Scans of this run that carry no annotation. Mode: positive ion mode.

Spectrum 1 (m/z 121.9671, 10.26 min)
peak 74.952 2,
peak 80.939 2,
peak 121.965 100

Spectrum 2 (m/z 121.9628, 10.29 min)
peak 103.955 4,
peak 121.965 100

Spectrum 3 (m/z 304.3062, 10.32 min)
peak 91.051 59,
peak 101.075 93,
peak 107.901 36,
peak 168.044 77,
peak 170.026 55,
peak 190.021 100,
peak 212.233 91,
peak 240.274 66,
peak 245.865 48,
peak 257.994 64

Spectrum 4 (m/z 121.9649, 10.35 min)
peak 83.059 3,
peak 121.966 100

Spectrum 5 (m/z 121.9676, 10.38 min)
peak 80.938 2,
peak 82.051 2,
peak 110.147 3,
peak 121.967 100

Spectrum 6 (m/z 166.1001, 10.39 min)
peak 84.043 5,
peak 122.052 5,
peak 123.091 6,
peak 123.963 4,
peak 124.085 95,
peak 148.084 5,
peak 166.098 100

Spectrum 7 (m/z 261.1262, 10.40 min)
peak 90.974 83,
peak 151.083 65,
peak 182.089 46,
peak 191.097 61,
peak 215.104 39,
peak 230.052 46,
peak 231.020 100

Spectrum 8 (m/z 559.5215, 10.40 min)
peak 87.038 5,
peak 139.984 7,
peak 226.953 8,
peak 370.800 7,
peak 514.393 6,
peak 515.320 10,
peak 557.242 8,
peak 557.362 11,
peak 558.007 6,
peak 559.515 100

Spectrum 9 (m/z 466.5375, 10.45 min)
peak 147.096 8,
peak 162.120 7,
peak 162.990 6,
peak 184.208 7,
peak 239.153 7,
peak 296.966 5,
peak 298.991 7,
peak 449.342 5,
peak 464.462 7,
peak 466.534 100

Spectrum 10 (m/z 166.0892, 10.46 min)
peak 84.045 9,
peak 85.040 4,
peak 107.060 4,
peak 124.087 100,
peak 125.068 9,
peak 125.090 9,
peak 125.887 3,
peak 149.070 7

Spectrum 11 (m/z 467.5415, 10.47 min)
peak 133.088 19,
peak 137.129 13,
peak 163.005 12,
peak 183.212 14,
peak 191.179 11,
peak 211.041 12,
peak 231.162 11,
peak 299.150 11,
peak 465.242 13,
peak 467.544 100

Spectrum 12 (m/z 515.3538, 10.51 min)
peak 89.063 6,
peak 158.150 5,
peak 330.022 5,
peak 442.974 7,
peak 445.062 5,
peak 445.224 5,
peak 471.341 5,
peak 513.352 15,
peak 513.414 7,
peak 515.355 100

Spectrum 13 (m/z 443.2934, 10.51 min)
peak 271.148 9,
peak 328.226 10,
peak 348.241 7,
peak 372.242 14,
peak 399.177 10,
peak 399.239 18,
peak 400.993 10,
peak 417.120 10,
peak 441.333 16,
peak 443.296 100

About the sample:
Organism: Homo sapiens
Mass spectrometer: maXis impact HD
Preparation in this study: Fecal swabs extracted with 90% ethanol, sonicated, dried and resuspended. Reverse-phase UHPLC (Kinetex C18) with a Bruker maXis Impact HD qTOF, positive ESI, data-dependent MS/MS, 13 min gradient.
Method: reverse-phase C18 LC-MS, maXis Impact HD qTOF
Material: stool (fecal swab)
Extract: 90% ethanol-water
Dataset: American Gut Phase 1 - Metabolomics
Accession: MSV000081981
